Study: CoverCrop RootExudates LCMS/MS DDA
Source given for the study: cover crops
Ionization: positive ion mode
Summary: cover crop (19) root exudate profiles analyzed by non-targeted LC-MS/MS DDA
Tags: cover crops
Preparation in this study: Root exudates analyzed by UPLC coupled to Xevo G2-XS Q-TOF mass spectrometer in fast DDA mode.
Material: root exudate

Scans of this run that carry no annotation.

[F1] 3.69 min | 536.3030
ms2 = [(313.2109, 2), (433.2591, 100), (434.2608, 30), (434.3116, 4), (451.0182, 2), (492.3293, 2), (492.3488, 3), (494.1942, 2), (506.3304, 3), (519.3352, 2)]

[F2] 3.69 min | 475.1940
ms2 = [(98.0674, 24), (133.0840, 28), (133.0977, 18), (157.1105, 26), (157.1194, 15), (158.1089, 20), (181.0538, 14), (208.1213, 15), (209.1198, 16), (224.0953, 14), (258.1182, 34), (276.1604, 96), (277.1684, 100), (278.1723, 25), (294.1706, 14), (295.1900, 29), (295.2094, 32), (299.0851, 13), (301.1062, 22), (305.1283, 19), (457.2273, 16), (458.1944, 17)]

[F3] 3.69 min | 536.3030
ms2 = [(175.1274, 3), (186.0325, 2), (186.0988, 3), (243.1499, 3), (397.1361, 6), (433.2629, 100), (434.2663, 17), (492.3362, 6), (502.0414, 2), (506.3340, 3), (507.3400, 4), (536.2988, 4)]

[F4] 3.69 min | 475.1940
ms2 = [(89.0616, 24), (133.0920, 22), (157.1053, 32), (157.1146, 22), (181.0505, 26), (201.1899, 18), (208.1123, 40), (226.1231, 18), (227.1134, 20), (240.0937, 39), (258.1273, 40), (262.9864, 18), (276.1567, 19), (276.1685, 31), (277.1658, 100), (277.1777, 32), (283.1143, 22), (294.1878, 68), (353.1817, 26), (367.2088, 20), (458.2631, 22), (475.1915, 26)]

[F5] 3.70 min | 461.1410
ms2 = [(152.0486, 45), (185.0439, 45), (209.0431, 31), (238.1441, 23), (249.1609, 20), (264.0727, 24), (273.0500, 26), (313.1047, 29), (329.0854, 52), (331.0847, 29), (343.1033, 24), (347.1021, 100), (390.1640, 24), (399.1629, 34), (399.1775, 18), (405.1985, 26), (418.3084, 19), (420.1688, 22), (421.1806, 21), (432.2656, 28), (443.2884, 24), (461.1400, 21)]

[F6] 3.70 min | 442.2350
ms2 = [(72.0868, 20), (86.0942, 16), (86.1010, 54), (116.0683, 69), (116.0777, 23), (117.0112, 18), (152.0812, 21), (186.1231, 22), (199.1889, 15), (214.1190, 100), (259.0833, 19), (269.0901, 41), (283.1590, 17), (287.0919, 15), (297.1841, 14), (299.2105, 28), (313.0745, 13), (328.2181, 13), (401.1687, 18), (407.1748, 13), (407.2558, 14), (425.1824, 19)]

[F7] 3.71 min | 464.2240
ms2 = [(86.1018, 24), (98.0788, 24), (133.1057, 29), (153.0528, 23), (154.0455, 19), (177.0862, 49), (187.0494, 41), (227.0478, 32), (254.1202, 40), (302.2126, 19), (313.2056, 52), (321.1888, 100), (346.1700, 25), (349.1790, 21), (367.1154, 20), (367.1864, 81), (368.2028, 24), (404.2515, 20), (421.1311, 34), (429.1764, 17), (430.1259, 17), (446.2192, 17)]

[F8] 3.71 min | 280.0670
ms2 = [(93.0694, 4), (107.0873, 5), (109.0610, 4), (120.0778, 3), (128.0693, 4), (146.9652, 4), (149.0700, 3), (180.0549, 3), (181.0708, 3), (190.0530, 5), (193.0786, 3), (201.0408, 16), (201.0510, 23), (202.0526, 100), (202.0903, 5), (203.0578, 8), (215.0719, 3), (234.1483, 4), (238.1286, 3), (262.1906, 3), (263.1542, 4), (265.1247, 4)]

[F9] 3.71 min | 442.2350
ms2 = [(72.0791, 42), (86.1009, 60), (113.0706, 20), (114.1076, 17), (116.0715, 24), (155.0960, 26), (157.1085, 19), (173.0977, 16), (173.1052, 20), (186.1226, 42), (214.1180, 100), (214.1295, 41), (215.1191, 16), (229.1569, 15), (243.1017, 16), (265.1551, 20), (269.0796, 95), (271.0996, 17), (287.0963, 20), (313.2563, 14), (344.1110, 15), (409.1320, 15)]

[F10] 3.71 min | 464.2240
ms2 = [(109.1033, 13), (126.0591, 22), (127.0378, 12), (135.0631, 10), (154.0444, 15), (208.1004, 13), (223.0735, 11), (236.1056, 15), (252.1284, 14), (254.1136, 33), (256.1279, 13), (302.2069, 13), (321.1905, 76), (347.2121, 16), (349.1794, 37), (349.1932, 18), (367.1950, 100), (368.1893, 19), (368.2020, 13), (377.1677, 14), (405.1942, 17), (405.2202, 12)]

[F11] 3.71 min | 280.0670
ms2 = [(107.0900, 6), (109.0733, 7), (151.0757, 7), (155.0798, 5), (169.0443, 5), (171.0863, 5), (172.8447, 5), (173.0976, 5), (174.0527, 5), (180.0804, 5), (182.0847, 7), (192.0860, 5), (201.0402, 17), (201.0506, 25), (202.0516, 100), (202.0851, 5), (203.0517, 18), (203.0760, 7), (206.0868, 5), (217.0933, 9), (222.1383, 13), (235.0884, 6)]

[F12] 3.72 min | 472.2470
ms2 = [(69.0377, 37), (89.0602, 47), (89.0646, 69), (99.0447, 81), (117.0936, 34), (128.0683, 33), (133.0854, 100), (155.0703, 91), (217.1080, 34), (251.0247, 34), (261.1449, 66), (269.1544, 33), (291.3609, 33), (306.0975, 33), (327.2415, 58), (328.2314, 59), (345.2603, 64), (431.0999, 59), (437.2026, 45), (449.1130, 35), (455.1869, 36), (455.2617, 67)]

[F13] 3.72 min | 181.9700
ms2 = [(57.9371, 7), (72.0447, 10), (95.0538, 13), (97.0515, 7), (97.0695, 7), (97.9709, 17), (99.0002, 100), (100.9570, 14), (109.0881, 6), (109.1041, 6), (117.0369, 10), (119.0386, 6), (126.9950, 68), (128.0010, 10), (147.0868, 9), (153.0684, 15), (153.9860, 11), (154.0084, 32), (154.0682, 15), (155.0132, 18), (155.0589, 6), (168.0769, 9)]

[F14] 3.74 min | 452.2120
ms2 = [(72.0831, 11), (150.0729, 7), (155.0965, 8), (180.0988, 12), (191.7733, 8), (239.0249, 8), (252.2029, 100), (253.2066, 11), (277.0968, 9), (290.1905, 7), (334.0060, 10), (346.0899, 8), (352.2119, 29), (352.2248, 23), (352.2357, 15), (353.2217, 18), (381.0860, 8), (408.0070, 15), (408.2319, 9), (409.2058, 12), (434.2354, 7), (435.2743, 10)]

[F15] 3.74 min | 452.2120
ms2 = [(100.1178, 22), (189.0914, 12), (209.1586, 9), (211.0973, 8), (251.1788, 14), (252.2091, 100), (279.1281, 11), (289.0732, 9), (293.1606, 13), (333.1528, 9), (352.2063, 10), (352.2267, 46), (366.0123, 8), (372.1568, 9), (382.1178, 17), (384.1046, 11), (392.9699, 8), (406.2099, 14), (428.8518, 16), (435.0742, 9), (435.2200, 13), (452.2167, 17)]

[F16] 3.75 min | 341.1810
ms2 = [(93.0721, 81), (99.0476, 59), (109.1017, 54), (112.0801, 53), (117.0627, 69), (124.1043, 56), (127.1016, 69), (188.0103, 74), (189.0877, 56), (197.1260, 50), (205.0515, 49), (213.0403, 89), (217.1365, 59), (225.1233, 51), (243.1254, 50), (255.1677, 63), (265.0991, 51), (283.1332, 51), (297.1702, 79), (300.1158, 100), (309.0607, 84), (310.2258, 57)]

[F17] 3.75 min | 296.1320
ms2 = [(116.0549, 13), (120.0880, 19), (122.0364, 13), (135.0863, 13), (149.0223, 26), (162.0838, 13), (165.9978, 14), (173.8222, 22), (196.0372, 17), (198.1130, 17), (210.0976, 19), (211.0961, 15), (222.0996, 13), (227.0932, 100), (227.1082, 25), (248.1528, 19), (251.1852, 13), (252.1036, 17), (269.1922, 15), (278.1459, 16), (279.1561, 13), (282.1489, 13)]

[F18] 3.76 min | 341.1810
ms2 = [(114.0558, 87), (126.1275, 48), (141.1167, 62), (142.1348, 48), (153.0495, 49), (196.0901, 49), (208.0858, 56), (229.1548, 48), (231.1242, 60), (254.1189, 98), (260.0635, 50), (263.0952, 48), (263.1145, 65), (264.1219, 50), (267.1255, 67), (280.1675, 100), (281.1919, 59), (301.0767, 74), (305.1629, 66), (306.1542, 62), (324.1630, 87), (341.1834, 90)]

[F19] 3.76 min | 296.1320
ms2 = [(108.0599, 9), (140.9242, 17), (145.1029, 10), (167.0439, 12), (169.0723, 10), (174.0938, 10), (190.9952, 13), (195.1120, 14), (196.0421, 11), (196.1736, 10), (202.0427, 9), (210.0916, 28), (221.1672, 10), (227.0939, 100), (233.1197, 10), (248.1475, 22), (251.1080, 9), (260.1479, 19), (278.1537, 10), (279.2090, 22), (281.1484, 16), (282.1058, 9)]

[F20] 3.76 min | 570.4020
ms2 = [(86.1014, 65), (195.0700, 39), (199.1885, 50), (200.1700, 49), (212.1150, 81), (213.1596, 40), (223.1541, 39), (265.1360, 79), (333.0293, 88), (344.2583, 91), (346.1964, 64), (357.2192, 78), (425.2622, 38), (434.1060, 70), (456.3830, 60), (458.3454, 42), (489.1207, 40), (525.1360, 47), (552.3807, 49), (552.4119, 100), (553.1960, 47), (554.1917, 43)]

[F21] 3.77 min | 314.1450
ms2 = [(100.1154, 4), (103.0777, 2), (114.0900, 7), (159.1529, 3), (195.1092, 4), (227.0968, 30), (228.0981, 3), (248.1436, 3), (278.1557, 10), (296.1649, 100), (296.1889, 3), (297.1696, 12), (297.1891, 3), (297.2033, 3)]

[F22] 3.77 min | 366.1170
ms2 = [(98.0742, 15), (121.0327, 21), (121.0697, 15), (130.1021, 10), (131.0590, 11), (137.0629, 9), (175.0564, 13), (192.0996, 48), (192.1081, 21), (193.0945, 14), (210.1124, 10), (215.0696, 10), (221.0794, 100), (227.1459, 9), (238.0665, 15), (255.0550, 12), (257.1587, 11), (261.1607, 13), (271.1102, 9), (285.0642, 10), (306.0478, 10), (348.2137, 35)]

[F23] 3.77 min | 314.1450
ms2 = [(114.0937, 8), (159.1462, 2), (227.0949, 29), (248.1416, 6), (248.1534, 2), (260.1451, 2), (278.1563, 7), (296.1651, 100), (297.1679, 12), (297.1948, 2)]

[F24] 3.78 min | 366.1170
ms2 = [(93.0715, 14), (129.1183, 10), (131.0612, 18), (139.1161, 10), (151.0775, 11), (162.9787, 11), (163.0745, 12), (192.1062, 42), (203.0746, 19), (209.1691, 12), (213.0991, 15), (221.0819, 100), (225.1366, 11), (229.1361, 15), (237.9568, 17), (239.1780, 11), (241.1164, 12), (242.0730, 29), (263.1000, 15), (284.1721, 13), (309.2051, 10), (349.1617, 11)]

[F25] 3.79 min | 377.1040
ms2 = [(106.0428, 11), (114.0939, 20), (120.0839, 17), (149.0306, 9), (157.0521, 8), (159.0863, 7), (169.0682, 11), (177.0907, 12), (184.0891, 8), (187.0705, 65), (201.0931, 9), (205.0867, 100), (216.0922, 35), (232.9919, 8), (237.0922, 11), (281.0915, 23), (289.9355, 10), (296.0522, 16), (345.1268, 13), (350.0236, 9), (360.2316, 11), (361.1485, 8)]

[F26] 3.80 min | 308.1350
ms2 = [(72.0848, 3), (107.0870, 3), (160.0639, 4), (191.0844, 2), (194.1020, 3), (211.1016, 3), (211.1139, 3), (224.1087, 74), (225.1093, 12), (237.1230, 5), (245.1244, 3), (254.1309, 3), (262.1338, 3), (273.0929, 2), (274.1289, 3), (275.1284, 3), (276.1384, 7), (277.1489, 2), (290.1570, 5), (293.1080, 7), (293.1411, 100), (294.1463, 24)]

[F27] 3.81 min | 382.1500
ms2 = [(141.0340, 32), (155.0082, 37), (156.1491, 47), (164.0727, 33), (165.0899, 42), (165.0971, 100), (171.1136, 34), (207.0779, 36), (218.0482, 34), (221.1199, 66), (255.2066, 37), (261.1462, 38), (261.1569, 33), (262.9622, 50), (273.1913, 46), (283.1713, 49), (337.1231, 37), (347.1688, 60), (347.1898, 41), (364.1580, 41), (364.1773, 60), (365.1970, 43)]

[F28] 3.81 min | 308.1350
ms2 = [(156.0914, 4), (194.0961, 4), (206.0984, 4), (207.1214, 4), (211.1068, 8), (218.0886, 3), (220.1135, 3), (223.1143, 7), (224.1038, 42), (224.1161, 18), (225.1059, 7), (228.8423, 4), (236.1106, 3), (237.1133, 3), (252.1025, 3), (259.1370, 3), (272.1660, 3), (278.1602, 3), (290.1800, 3), (293.1413, 100), (294.1516, 14), (308.1395, 3)]

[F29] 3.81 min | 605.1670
ms2 = [(98.0499, 39), (111.0418, 41), (155.0751, 65), (226.1613, 39), (274.1263, 46), (309.0689, 55), (328.0304, 35), (356.1361, 35), (372.1533, 44), (404.1382, 35), (406.2752, 43), (415.2668, 43), (425.3240, 66), (442.3220, 35), (443.1343, 100), (471.1648, 34), (473.1747, 39), (519.4460, 57), (521.2755, 72), (525.3062, 84), (542.7211, 34), (572.2547, 93)]

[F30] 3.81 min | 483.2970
ms2 = [(98.0991, 15), (114.0888, 100), (114.0942, 68), (184.0697, 13), (210.1579, 32), (226.1472, 11), (226.1927, 20), (228.1554, 15), (240.1214, 33), (243.1793, 13), (244.2032, 38), (249.0811, 16), (310.1948, 14), (311.0918, 17), (331.1042, 12), (339.2414, 12), (341.2440, 17), (402.1342, 11), (465.1712, 12), (466.2704, 20), (466.3083, 36), (467.2981, 14)]

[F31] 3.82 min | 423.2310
ms2 = [(97.0681, 10), (128.0426, 8), (130.0860, 31), (157.0537, 15), (169.0882, 12), (176.0493, 10), (211.1434, 9), (211.1617, 11), (212.0973, 11), (221.0490, 9), (271.0834, 8), (282.1577, 10), (291.1212, 13), (294.1761, 26), (294.1947, 100), (303.1523, 9), (360.2070, 9), (377.2028, 8), (378.1435, 9), (378.2374, 22), (378.2521, 33), (423.2283, 13)]

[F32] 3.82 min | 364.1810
ms2 = [(98.0278, 23), (100.1142, 36), (125.0935, 25), (127.0439, 29), (141.0895, 24), (143.0828, 33), (153.0851, 30), (192.1084, 33), (215.1467, 25), (221.0835, 100), (263.0429, 46), (273.1674, 31), (273.1906, 29), (283.1690, 46), (283.9533, 26), (298.1820, 24), (306.1015, 26), (316.1975, 45), (318.2264, 43), (328.1742, 35), (346.1778, 42), (347.2067, 27)]

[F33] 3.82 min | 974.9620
ms2 = [(289.1383, 38), (555.0873, 55), (713.9691, 31), (820.8890, 34), (856.7205, 41), (894.7023, 100), (899.4026, 95), (920.6321, 86), (925.8552, 53), (941.0968, 31), (946.8894, 94), (947.3564, 50), (952.6294, 34), (953.8134, 60), (954.3506, 43), (957.3974, 71), (963.6942, 47), (966.6346, 34), (970.1284, 53), (970.6688, 40), (970.8823, 63), (972.4388, 44)]

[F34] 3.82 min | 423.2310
ms2 = [(70.0701, 28), (97.0359, 32), (117.0594, 24), (130.0888, 82), (179.1209, 27), (209.2027, 24), (224.1294, 34), (240.1717, 23), (244.1355, 30), (245.1586, 31), (261.0192, 25), (265.1610, 40), (268.0635, 26), (294.1815, 93), (294.2028, 37), (295.1937, 88), (297.1456, 44), (329.0658, 28), (378.2525, 100), (379.2406, 38), (382.1684, 26), (405.2224, 33)]

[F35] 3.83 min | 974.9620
ms2 = [(94.8951, 22), (571.2640, 22), (626.1155, 32), (687.1857, 53), (717.6481, 23), (750.2755, 23), (783.8698, 28), (824.2207, 21), (927.2396, 35), (929.1223, 27), (930.9069, 34), (942.6414, 47), (946.1507, 48), (963.8852, 55), (964.4073, 21), (966.1658, 32), (966.2204, 21), (966.6402, 21), (969.2522, 100), (971.3769, 38), (972.7776, 31), (974.9593, 30)]

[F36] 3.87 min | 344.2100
ms2 = [(109.1021, 67), (124.1186, 11), (125.0966, 12), (126.0948, 21), (152.1064, 25), (153.0904, 32), (170.1176, 100), (170.1282, 18), (171.1205, 20), (171.1313, 14), (196.0401, 12), (197.0319, 12), (215.0408, 11), (226.1502, 13), (244.1499, 14), (255.0744, 13), (259.1011, 13), (262.1680, 22), (264.1538, 14), (268.1006, 19), (268.1099, 12), (326.1761, 24)]

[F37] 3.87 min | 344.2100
ms2 = [(84.0823, 14), (109.1024, 74), (110.1026, 16), (115.0848, 13), (134.0999, 10), (152.1050, 24), (152.1148, 11), (153.0909, 36), (170.1120, 49), (170.1206, 100), (197.0262, 17), (202.1116, 13), (215.0358, 26), (227.1363, 18), (231.0877, 11), (244.1586, 16), (255.0800, 19), (262.1689, 12), (268.0941, 16), (268.1049, 30), (281.0974, 11), (299.1588, 12)]

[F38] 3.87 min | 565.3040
ms2 = [(217.1303, 29), (262.0939, 21), (281.1192, 22), (282.0214, 23), (317.0921, 17), (332.1821, 33), (336.2553, 15), (340.2332, 22), (353.1119, 18), (360.0460, 18), (374.1670, 18), (376.1157, 22), (435.1914, 16), (435.2878, 19), (459.1834, 34), (465.3000, 41), (521.3533, 100), (522.1940, 16), (522.3574, 34), (531.1054, 24), (544.7545, 18), (548.3318, 22)]

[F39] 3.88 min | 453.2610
ms2 = [(117.1041, 23), (120.0808, 39), (131.0461, 24), (131.0520, 31), (131.0587, 17), (148.0808, 9), (148.1143, 12), (245.1257, 13), (250.1213, 38), (251.1285, 14), (261.1234, 10), (270.2105, 7), (278.1229, 12), (309.1934, 100), (309.2070, 44), (310.1960, 13), (337.1888, 18), (349.2042, 11), (354.8476, 8), (394.2130, 57), (395.2397, 13), (435.2454, 10)]

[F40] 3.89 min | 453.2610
ms2 = [(95.0583, 10), (97.0717, 6), (100.0760, 9), (117.1037, 12), (120.0829, 9), (131.0488, 20), (175.0890, 6), (240.1980, 9), (245.1294, 6), (246.1706, 7), (250.1212, 15), (251.1264, 6), (262.1582, 6), (269.1488, 6), (309.1955, 100), (309.2165, 6), (310.2019, 22), (362.1550, 7), (394.2099, 21), (395.2189, 9), (436.1508, 6), (436.2786, 6)]

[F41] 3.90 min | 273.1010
ms2 = [(73.0685, 37), (91.0573, 40), (103.0358, 61), (111.0439, 58), (117.0680, 35), (122.0709, 44), (147.0853, 37), (149.0237, 36), (155.0903, 37), (163.0689, 61), (163.0751, 47), (178.0794, 39), (181.0940, 92), (189.9048, 36), (191.0832, 35), (191.1613, 51), (192.1006, 100), (201.0489, 36), (202.1005, 53), (212.1007, 81), (228.0456, 47), (229.1456, 60)]

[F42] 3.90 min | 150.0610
ms2 = [(65.0432, 4), (66.0523, 3), (77.0350, 5), (77.0398, 3), (79.0439, 3), (92.0491, 20), (94.0675, 3), (95.0455, 6), (98.0189, 4), (99.0214, 3), (106.0645, 63), (106.0725, 19), (107.0714, 68), (107.0811, 20), (108.0807, 100), (109.0823, 16), (117.0523, 6), (117.0629, 6), (122.0660, 4), (131.0801, 11), (132.0789, 3), (133.0844, 4)]

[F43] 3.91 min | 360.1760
ms2 = [(86.0936, 14), (132.1034, 19), (138.0931, 14), (141.1085, 30), (149.0187, 11), (156.0986, 19), (156.1095, 32), (189.0533, 10), (201.1226, 100), (202.1276, 15), (207.0674, 30), (237.0612, 11), (260.0921, 11), (288.2145, 17), (302.1320, 15), (303.1366, 16), (314.2129, 11), (315.1001, 14), (325.1041, 10), (331.3283, 17), (342.1619, 12), (345.2035, 13)]

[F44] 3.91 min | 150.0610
ms2 = [(67.0557, 16), (68.9798, 6), (78.0331, 4), (80.9913, 4), (91.0559, 4), (92.0508, 9), (93.0548, 5), (93.0604, 14), (106.0676, 87), (106.0750, 16), (107.0663, 18), (107.0746, 100), (108.0760, 26), (108.0821, 98), (108.0903, 27), (109.0890, 4), (110.0223, 4), (113.9402, 5), (130.0629, 3), (132.0801, 4), (132.0859, 3), (135.0455, 3)]

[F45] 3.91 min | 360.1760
ms2 = [(95.0642, 23), (100.0334, 17), (132.1057, 16), (138.0901, 25), (140.0303, 23), (144.0780, 20), (148.0724, 23), (156.1065, 18), (189.0606, 17), (199.0387, 19), (201.1246, 72), (201.1397, 29), (213.0582, 19), (237.1731, 18), (245.0714, 16), (246.1505, 18), (295.2162, 26), (299.0804, 31), (303.1441, 100), (312.0847, 22), (315.2226, 31), (360.1801, 30)]

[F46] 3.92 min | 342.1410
ms2 = [(116.9335, 5), (181.0885, 10), (208.0804, 5), (225.0786, 42), (226.0890, 6), (226.1759, 6), (238.0907, 16), (241.1197, 4), (244.1097, 6), (245.1176, 5), (256.0969, 8), (260.1364, 6), (278.1532, 9), (279.1764, 5), (280.1715, 11), (292.1805, 5), (306.1450, 28), (306.1650, 10), (307.1522, 6), (324.1595, 100), (325.1516, 6), (325.1652, 19)]

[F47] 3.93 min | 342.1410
ms2 = [(148.1194, 8), (181.0900, 19), (181.1026, 5), (208.0788, 6), (225.0789, 30), (225.1632, 4), (226.0807, 3), (245.1186, 4), (256.0979, 15), (257.1136, 7), (280.1324, 5), (280.1692, 18), (281.1853, 4), (306.1421, 12), (306.1559, 33), (307.1432, 4), (309.1356, 4), (314.1839, 5), (324.1605, 100), (325.1543, 13), (325.1650, 14), (325.1779, 4)]

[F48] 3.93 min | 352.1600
ms2 = [(67.0643, 38), (99.0071, 34), (113.0637, 35), (118.1091, 46), (139.0971, 37), (149.1312, 44), (159.0834, 78), (187.0770, 35), (199.0872, 51), (215.1681, 42), (228.1618, 34), (234.1162, 34), (238.1137, 44), (247.0682, 35), (251.1047, 65), (264.1386, 48), (271.1799, 42), (280.0637, 35), (309.1990, 56), (320.1733, 46), (335.1791, 49), (352.1606, 100)]

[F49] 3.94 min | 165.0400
ms2 = [(51.0196, 18), (66.0325, 13), (77.0416, 13), (91.0215, 16), (95.0468, 19), (106.0806, 15), (107.0530, 15), (109.0714, 27), (115.0514, 38), (115.0578, 42), (116.0649, 25), (119.0147, 17), (119.0801, 14), (137.0979, 20), (138.0562, 25), (139.0542, 82), (140.0621, 38), (147.0118, 21), (162.0463, 26), (163.0422, 17), (163.0527, 100), (163.0593, 48)]

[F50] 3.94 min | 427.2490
ms2 = [(72.0812, 18), (115.0874, 15), (120.0797, 11), (191.0849, 10), (211.0786, 19), (213.1653, 9), (216.0960, 8), (218.1202, 20), (221.0989, 11), (253.1668, 8), (271.0996, 100), (299.1877, 11), (300.2753, 13), (355.2397, 14), (356.2490, 12), (367.1716, 9), (374.1925, 9), (374.2440, 11), (376.1718, 25), (391.2675, 25), (399.1154, 11), (427.2552, 14)]

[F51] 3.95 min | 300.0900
ms2 = [(93.0619, 4), (95.0893, 8), (114.0915, 8), (134.0703, 7), (140.9496, 5), (142.0772, 5), (176.0431, 5), (183.1076, 5), (184.1327, 4), (185.0863, 5), (198.1021, 12), (200.0837, 5), (200.1121, 5), (212.0693, 10), (212.0786, 5), (226.0898, 6), (227.0938, 100), (228.1010, 64), (228.1161, 10), (229.1112, 6), (230.0488, 5), (230.1805, 10)]

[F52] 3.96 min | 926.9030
ms2 = [(185.1173, 22), (235.1237, 27), (384.2336, 26), (409.2698, 26), (419.1555, 24), (625.0345, 41), (698.1748, 35), (892.3284, 21), (910.5150, 56), (910.9446, 29), (915.5624, 34), (917.5359, 34), (917.8255, 26), (918.2189, 31), (923.0999, 100), (924.5097, 30), (924.7888, 34)]

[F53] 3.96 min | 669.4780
ms2 = [(115.0756, 42), (236.0098, 39), (237.1779, 91), (271.0897, 41), (322.0612, 41), (330.2430, 41), (347.2159, 39), (355.1621, 39), (368.1879, 80), (423.0558, 48), (454.2273, 39), (469.1017, 42), (499.0610, 41), (562.7125, 80), (578.7177, 51), (579.3169, 45), (579.4146, 67), (588.7654, 42), (611.0374, 100), (625.0089, 43), (633.4670, 64), (652.2823, 51)]

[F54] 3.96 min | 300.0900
ms2 = [(95.0928, 5), (114.0937, 9), (141.0624, 5), (145.1049, 3), (155.0877, 4), (174.0704, 3), (179.0668, 5), (181.1114, 3), (197.0563, 3), (197.0971, 5), (198.0945, 8), (207.0935, 3), (212.0750, 4), (225.1032, 4), (226.0051, 3), (226.0985, 4), (227.0932, 100), (227.1092, 16), (228.1020, 62), (229.1039, 8), (254.0498, 3), (282.1168, 5)]

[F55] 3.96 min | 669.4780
ms2 = [(254.1593, 82), (269.0946, 31), (297.1522, 39), (325.2316, 23), (345.0428, 27), (359.1938, 61), (400.1730, 25), (403.1974, 21), (435.2249, 71), (467.3331, 25), (471.1379, 27), (489.2173, 29), (503.1944, 32), (523.1491, 22), (543.0397, 25), (546.1740, 22), (565.6442, 36), (583.2625, 39), (588.3273, 25), (609.4300, 26), (642.3083, 21), (651.4922, 100)]

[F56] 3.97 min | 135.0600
ms2 = [(67.0560, 18), (77.0383, 18), (78.0376, 14), (79.0346, 16), (79.0469, 12), (79.0549, 22), (91.0454, 10), (91.0509, 20), (91.0583, 19), (94.0520, 10), (94.0710, 27), (105.0719, 10), (106.0682, 11), (107.0592, 100), (109.0759, 18), (115.0605, 14), (117.0576, 18), (119.0647, 23), (120.0432, 14), (120.0717, 23), (120.0830, 17), (133.0730, 41)]

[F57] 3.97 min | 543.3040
ms2 = [(114.0901, 72), (182.1153, 95), (224.1253, 66), (277.0790, 53), (295.1090, 59), (309.1822, 63), (312.2420, 62), (327.1996, 62), (330.2469, 98), (336.0830, 79), (353.1845, 72), (403.1656, 56), (422.2636, 95), (439.8047, 76), (440.2696, 91), (441.2834, 91), (482.0984, 62), (507.3088, 94), (512.2018, 84), (525.3185, 100), (526.2809, 67), (526.3395, 66)]

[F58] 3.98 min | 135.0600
ms2 = [(69.0821, 5), (77.0350, 4), (77.0421, 7), (78.0322, 4), (78.0463, 4), (79.0533, 4), (91.0522, 6), (91.0598, 7), (93.0444, 12), (94.0608, 4), (94.0671, 6), (106.0553, 4), (107.0542, 18), (107.0621, 100), (108.0564, 4), (109.0945, 24), (118.0483, 7), (119.0316, 7), (119.0496, 5), (119.0606, 16), (120.0670, 14), (133.0746, 4)]

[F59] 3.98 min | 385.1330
ms2 = [(83.0827, 31), (101.0981, 21), (109.1054, 23), (114.0931, 100), (131.0831, 24), (133.0958, 34), (137.0720, 23), (143.1250, 21), (145.1378, 22), (157.0941, 25), (173.1415, 54), (226.1612, 22), (241.1947, 81), (242.1927, 36), (256.1417, 22), (268.1822, 35), (286.1501, 32), (297.1454, 32), (326.1189, 24), (342.0848, 24), (353.0082, 24), (358.1281, 24)]

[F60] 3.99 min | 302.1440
ms2 = [(113.9783, 6), (200.1096, 5), (213.1133, 21), (214.1207, 4), (221.1294, 7), (224.1242, 5), (225.1294, 12), (226.1212, 5), (243.1364, 5), (243.1482, 7), (244.1452, 7), (249.1469, 6), (256.0963, 5), (266.1384, 4), (266.1578, 27), (266.1719, 8), (267.1407, 13), (267.1531, 5), (284.1651, 100), (284.1901, 5), (285.1602, 8), (285.1706, 6)]

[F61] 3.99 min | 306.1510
ms2 = [(114.0920, 13), (121.0699, 7), (121.0792, 50), (127.0759, 8), (135.0560, 9), (141.1175, 7), (145.0692, 8), (147.0577, 19), (163.0894, 100), (164.0894, 19), (164.0983, 8), (164.1151, 8), (165.0678, 24), (189.0592, 14), (189.0654, 42), (189.0738, 18), (190.0751, 8), (191.1182, 7), (207.0801, 23), (225.1259, 14), (249.1181, 9), (261.1583, 11)]

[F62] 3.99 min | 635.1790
ms2 = [(129.0941, 30), (254.1468, 20), (262.0960, 16), (341.8015, 22), (347.1773, 27), (365.1151, 17), (395.1248, 17), (411.1333, 17), (459.0947, 18), (459.2232, 28), (473.1400, 100), (473.1685, 20), (474.1611, 31), (475.2421, 34), (518.0253, 21), (547.2053, 22), (576.8002, 22), (592.2908, 41), (617.2879, 17), (617.3058, 21), (622.8586, 23), (629.9840, 29)]

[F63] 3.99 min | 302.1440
ms2 = [(70.0624, 2), (163.1166, 3), (194.0886, 3), (199.0738, 2), (200.1071, 3), (200.1128, 7), (207.1257, 4), (213.1167, 22), (214.1215, 8), (216.1009, 4), (221.1305, 8), (224.1132, 3), (225.1224, 5), (225.1324, 9), (226.1219, 4), (226.1360, 7), (243.1351, 3), (252.1174, 3), (266.1555, 16), (267.1547, 5), (284.1646, 100), (285.1761, 10)]
